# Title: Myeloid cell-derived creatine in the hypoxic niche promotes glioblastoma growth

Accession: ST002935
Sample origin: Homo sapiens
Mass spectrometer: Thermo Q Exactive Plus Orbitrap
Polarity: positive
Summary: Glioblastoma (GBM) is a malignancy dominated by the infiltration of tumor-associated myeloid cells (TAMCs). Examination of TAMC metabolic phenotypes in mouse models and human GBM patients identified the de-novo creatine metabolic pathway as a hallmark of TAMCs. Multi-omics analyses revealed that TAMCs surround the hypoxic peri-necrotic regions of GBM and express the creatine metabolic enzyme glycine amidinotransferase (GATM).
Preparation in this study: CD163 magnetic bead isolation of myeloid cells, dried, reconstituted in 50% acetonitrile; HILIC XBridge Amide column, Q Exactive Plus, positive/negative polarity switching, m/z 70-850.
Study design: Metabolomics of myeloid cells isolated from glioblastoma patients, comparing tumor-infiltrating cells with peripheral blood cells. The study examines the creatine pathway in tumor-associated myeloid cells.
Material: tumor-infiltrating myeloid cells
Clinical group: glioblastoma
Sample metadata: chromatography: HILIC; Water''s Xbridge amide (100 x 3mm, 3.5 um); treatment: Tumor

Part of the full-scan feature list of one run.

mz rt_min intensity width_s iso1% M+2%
67.029 7.58 2.8e4 20 - -
197.961 7.58 2.7e4 28 - -
215.223 7.58 2.5e4 10 - -
249.846 7.58 2.3e4 14 - -
445.233 7.61 1.6e5 8 - -
238.987 7.61 5.0e4 72 - -
225.007 7.61 4.5e4 72 - -
111.092 7.61 4.0e4 92 - -
137.107 7.61 3.7e4 109 - -
141.102 7.61 3.0e4 76 - -
112.050 7.65 8.3e4 169 - -
197.957 7.65 6.8e4 64 - -
182.077 7.65 3.8e4 36 - -
86.071 7.65 2.5e4 38 - -
174.128 7.65 2.2e4 8 - -
86.096 7.68 2.9e5 155 - -
80.948 7.68 1.8e5 85 - -
212.149 7.68 8.6e4 173 - -
77.071 7.68 7.4e4 90 - -
212.839 7.68 6.1e4 14 - -
214.836 7.68 6.1e4 46 - -
137.948 7.68 5.7e4 50 - -
154.880 7.68 5.4e4 40 - -
164.092 7.68 3.1e4 62 - -
142.123 7.68 2.0e4 34 - -
213.934 7.71 5.5e4 74 - -
181.983 7.71 5.2e4 52 - -
244.787 7.71 5.0e4 34 - -
220.941 7.71 4.7e4 20 - -
180.044 7.71 3.6e4 16 - -
126.021 7.71 3.3e4 48 - -
259.060 7.71 3.1e4 32 - -
129.074 7.71 2.9e4 50 - -
174.160 7.71 2.4e4 18 - -
182.032 7.75 2.3e5 91 - -
364.015 7.75 5.7e4 26 - -
219.134 7.75 5.4e4 8 - -
379.992 7.75 3.5e4 20 - -
165.044 7.75 3.3e4 28 - -
139.123 7.75 1.9e4 20 - -
112.896 7.78 4.5e5 78 - -
228.813 7.78 4.5e4 64 - -
165.001 7.78 3.9e4 22 - -
215.932 7.78 3.8e4 36 - -
239.977 7.78 3.7e4 20 - -
329.006 7.78 3.4e4 44 - -
75.063 7.78 3.1e4 56 - -
146.117 7.78 2.9e4 56 - -
139.915 7.78 2.5e4 46 - -
165.013 7.78 2.2e4 16 - -
178.925 7.78 2.0e4 16 - -
104.992 7.81 4.2e5 18 - -
98.919 7.81 1.1e5 86 - -
479.359 7.81 8.9e4 6 - -
261.131 7.81 8.5e4 139 - -
309.060 7.81 6.0e4 16 - -
305.157 7.81 5.6e4 22 - -
304.008 7.81 4.5e4 14 - -
209.078 7.81 4.3e4 30 - -
248.005 7.81 3.5e4 16 - -
195.968 7.81 3.2e4 22 - -
420.966 7.81 3.2e4 38 - -
215.256 7.81 2.6e4 56 - -
222.005 7.85 4.3e5 66 - -
130.086 7.85 4.0e5 202 - -
218.943 7.85 2.4e5 22 - -
88.076 7.85 2.1e5 177 - -
323.040 7.85 1.4e5 28 22 -
202.056 7.85 1.2e5 34 - -
344.981 7.85 9.8e4 24 - -
264.976 7.85 9.4e4 26 - -
294.929 7.85 8.3e4 26 - -
180.978 7.85 8.0e4 20 - -
185.021 7.85 7.3e4 50 - -
170.854 7.85 6.7e4 74 - -
240.065 7.85 6.7e4 50 - -
282.013 7.85 5.6e4 16 - -
170.117 7.85 5.2e4 20 - -
223.999 7.85 5.1e4 46 - -
125.025 7.85 4.8e4 28 - -
247.054 7.85 4.7e4 89 - -
319.981 7.85 4.2e4 12 - -
336.911 7.85 4.1e4 28 - -
245.115 7.85 3.9e4 34 - -
254.961 7.85 3.9e4 70 - -
158.996 7.85 3.6e4 30 - -
206.083 7.85 3.2e4 18 - -
246.231 7.85 3.1e4 28 - -
249.002 7.85 3.0e4 30 - -
453.209 7.85 2.8e4 50 - -
96.044 7.85 2.4e4 50 - -
92.059 7.85 1.6e4 16 - -
262.978 7.88 4.3e5 58 - -
224.088 7.88 4.0e5 117 - -
237.979 7.88 3.7e5 28 14 -
202.969 7.88 2.9e5 24 - -
140.002 7.88 2.4e5 70 - -
138.938 7.88 2.2e5 75 - -
199.039 7.88 2.1e5 99 - -
124.024 7.88 1.9e5 70 - -
186.043 7.88 1.3e5 40 - -
186.995 7.88 1.2e5 24 - -
196.952 7.88 1.0e5 24 - -
263.032 7.88 9.5e4 34 - -
280.949 7.88 9.2e4 24 - -
161.993 7.88 9.1e4 74 - -
360.955 7.88 7.6e4 20 - -
288.030 7.88 6.2e4 24 - -
339.017 7.88 6.0e4 26 - -
244.067 7.88 5.8e4 52 - -
112.112 7.88 5.3e4 26 - -
197.961 7.88 4.9e4 22 - -
348.038 7.88 4.5e4 20 - -
279.953 7.88 4.3e4 44 - -
223.002 7.88 3.3e4 12 - -
342.034 7.88 3.3e4 26 - -
297.991 7.88 3.2e4 22 - -
284.972 7.88 3.1e4 16 - -
182.025 7.88 3.1e4 48 - -
404.990 7.88 3.0e4 20 - -
312.866 7.88 2.9e4 30 - -
103.123 7.88 2.9e4 20 - -
300.946 7.88 2.7e4 16 - -
186.149 7.88 2.6e4 22 - -
204.016 7.88 2.5e4 16 - -
104.071 7.91 3.5e5 32 - -
139.050 7.91 3.0e5 12 - -
146.019 7.91 2.8e5 79 - -
308.064 7.91 6.9e4 26 - -
82.945 7.91 4.9e4 70 - -
153.102 7.91 4.1e4 28 - -
127.123 7.91 4.0e4 32 - -
282.026 7.91 3.8e4 22 - -
166.048 7.91 3.4e4 26 - -
200.164 7.91 3.1e4 54 - -
228.232 7.91 3.1e4 44 - -
230.248 7.91 2.3e4 22 - -
163.972 7.91 2.3e4 34 - -
270.885 7.91 2.2e4 28 - -
189.173 7.94 1.3e5 22 - -
158.117 7.94 8.7e4 16 - -
117.066 7.94 8.1e4 76 - -
172.152 7.94 7.3e4 20 - -
288.247 7.94 7.1e4 24 - -
188.183 7.94 7.1e4 16 - -
133.032 7.94 4.9e4 20 - -
89.071 7.94 4.3e4 12 - -
186.058 7.94 4.3e4 14 - -
160.181 7.94 3.7e4 18 - -
123.941 7.94 3.2e4 56 - -
338.964 7.94 2.3e4 24 - -
398.241 7.98 3.3e5 14 - -
158.165 7.98 3.1e5 22 13 -
129.139 7.98 2.7e5 22 - -
376.258 7.98 1.8e5 14 - -
125.071 7.98 1.4e5 157 - -
246.134 7.98 8.4e4 8 - -
129.102 7.98 8.1e4 32 - -
122.964 7.98 7.1e4 30 - -
208.133 7.98 4.4e4 24 - -
238.933 7.98 4.0e4 54 - -
338.976 7.98 3.2e4 28 - -
164.128 7.98 3.2e4 18 - -
278.196 7.98 3.2e4 8 - -
204.226 7.98 3.1e4 32 - -
147.162 7.98 2.7e4 22 - -
405.209 7.98 2.6e4 26 - -
102.055 8.01 1.9e5 216 - -
170.129 8.01 1.8e5 18 - -
250.178 8.01 3.3e4 14 - -
137.071 8.01 2.7e4 26 - -
113.107 8.04 2.0e5 20 - -
118.090 8.04 1.4e5 14 - -
116.107 8.04 6.3e4 40 - -
162.076 8.04 5.5e4 20 - -
232.154 8.04 4.5e4 18 - -
318.300 8.04 3.5e4 14 - -
214.939 8.04 3.0e4 22 - -
262.201 8.08 2.1e5 18 - -
246.206 8.08 2.0e5 18 16 -
346.331 8.08 1.7e5 18 - -
119.083 8.08 1.0e5 10 - -
106.086 8.08 9.4e4 20 - -
166.107 8.08 8.8e4 8 - -
217.105 8.08 8.2e4 28 - -
421.317 8.08 5.9e4 20 - -
73.076 8.08 5.0e4 20 - -
97.076 8.08 4.7e4 99 - -
173.078 8.08 3.7e4 14 - -
200.128 8.08 3.7e4 18 - -
189.052 8.08 3.4e4 10 - -
290.232 8.08 2.7e4 12 - -
208.162 8.08 2.2e4 60 - -
139.123 8.08 2.1e4 30 - -
200.237 8.08 1.9e4 10 - -
72.081 8.11 3.8e5 172 - -
118.082 8.11 2.1e5 10 - -
202.180 8.11 1.5e5 32 - -
228.196 8.11 8.9e4 149 - -
69.045 8.11 5.5e4 44 - -
